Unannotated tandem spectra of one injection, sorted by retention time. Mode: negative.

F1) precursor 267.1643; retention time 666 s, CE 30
204.912 108
98.956 999
96.960 124
59.015 135

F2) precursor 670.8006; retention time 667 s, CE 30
634.782 390
567.839 491
567.784 123
564.764 490
551.853 999
549.825 363
484.854 454
466.873 919
146.969 234
146.962 187

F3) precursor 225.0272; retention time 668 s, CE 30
165.039 147
153.131 270
149.009 482
147.032 104
140.998 131
139.992 51
137.980 84
135.982 67
96.960 53
92.027 55
83.018 52
65.999 58
61.990 117
59.014 999

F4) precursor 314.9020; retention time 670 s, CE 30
281.011 134
264.979 63
260.925 43
258.927 342
255.225 62
248.976 999
232.921 81
223.030 505
214.910 85
192.912 302
174.895 77
114.936 306
91.024 55

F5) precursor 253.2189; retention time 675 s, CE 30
243.727 395
243.299 237
242.029 236
241.297 157
241.088 157
198.955 357
157.122 999
145.996 122
140.075 300
111.007 213
97.063 100
96.957 100
61.988 618
59.016 486

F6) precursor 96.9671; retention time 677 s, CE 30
79.958 292
78.968 999
61.965 114

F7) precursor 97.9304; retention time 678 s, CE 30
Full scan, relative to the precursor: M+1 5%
97.929 226
81.959 132
81.953 799
80.961 448
79.972 631
78.970 74
77.969 999
41.999 498

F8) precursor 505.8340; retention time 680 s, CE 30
487.823 232
442.799 332
424.830 650
402.858 976
402.840 250
386.937 310
384.857 516
384.835 206
327.801 999
222.083 235
221.097 234
146.959 319
142.929 251
61.988 233

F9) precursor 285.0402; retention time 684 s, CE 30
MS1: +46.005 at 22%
285.039 999
269.081 316
257.035 309
204.917 386
178.983 605
178.941 251
149.030 188
138.918 227
133.032 222
129.061 131
114.938 139
114.930 315
61.989 163
59.015 303

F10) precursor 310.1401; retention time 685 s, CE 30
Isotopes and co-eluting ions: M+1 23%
292.128 825
207.109 521
195.116 843
190.076 832
145.949 583
144.974 999
143.833 724
143.116 596
142.985 595
140.005 857
116.931 653
96.963 609
61.987 689
41.998 587

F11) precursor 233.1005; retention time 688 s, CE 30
214.915 817
196.903 999
154.947 141
136.938 92
83.051 94
81.036 73
59.014 43

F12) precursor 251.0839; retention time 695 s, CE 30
236.128 115
188.957 137
188.939 253
162.962 96
155.106 47
122.967 109
82.976 201
61.988 999
56.998 47

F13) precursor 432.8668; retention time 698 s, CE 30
347.926 356
326.859 345
310.880 611
294.931 164
265.147 671
248.969 151
204.910 68
188.936 131
146.964 999
126.060 107
119.947 216
61.994 75
61.988 216
59.014 358

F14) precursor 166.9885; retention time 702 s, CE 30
151.056 142
151.004 119
150.062 101
148.972 443
120.941 999
93.031 66
82.974 149
76.969 112
74.989 100
69.032 124
68.997 225
61.969 65
59.015 151
41.999 79

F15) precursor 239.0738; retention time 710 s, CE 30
223.029 999
207.038 43
206.999 57
194.906 106
176.897 64
149.010 82
143.110 67
142.929 42
116.930 136
91.021 41
74.990 64

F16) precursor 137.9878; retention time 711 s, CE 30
111.939 86
108.022 999
92.026 183
79.957 64
65.998 45
61.989 46
45.994 372
41.999 65

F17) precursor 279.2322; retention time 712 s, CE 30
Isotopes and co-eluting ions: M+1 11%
279.228 999
198.919 527
198.904 105
178.979 300
154.925 465
134.897 87
61.989 912
59.015 287

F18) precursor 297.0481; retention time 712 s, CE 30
297.052 353
278.943 342
264.990 999
260.923 551
183.010 277
149.011 874
119.015 447
116.930 148
96.961 134
74.991 59
61.989 564
59.014 629

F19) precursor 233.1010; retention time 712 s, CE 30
214.914 750
196.905 999
154.946 166
136.937 133
83.051 85
81.036 44
61.989 52

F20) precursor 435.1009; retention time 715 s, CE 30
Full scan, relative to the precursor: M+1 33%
350.136 183
350.118 85
318.880 122
310.893 47
274.880 87
265.149 999
146.966 273
61.988 113
59.013 53

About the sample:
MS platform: ABI Sciex 6600 TripleTOF
Preparation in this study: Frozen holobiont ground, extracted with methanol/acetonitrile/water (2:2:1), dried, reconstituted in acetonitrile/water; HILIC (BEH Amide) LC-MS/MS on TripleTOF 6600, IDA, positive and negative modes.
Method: HILIC, negative mode
Run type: pooled QC
Sample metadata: material: Holobiont; chromatography: HILIC; ACQUITY UPLC BEH Amide (100 x 2.1mm,1.7um); sample source: holobiont
Data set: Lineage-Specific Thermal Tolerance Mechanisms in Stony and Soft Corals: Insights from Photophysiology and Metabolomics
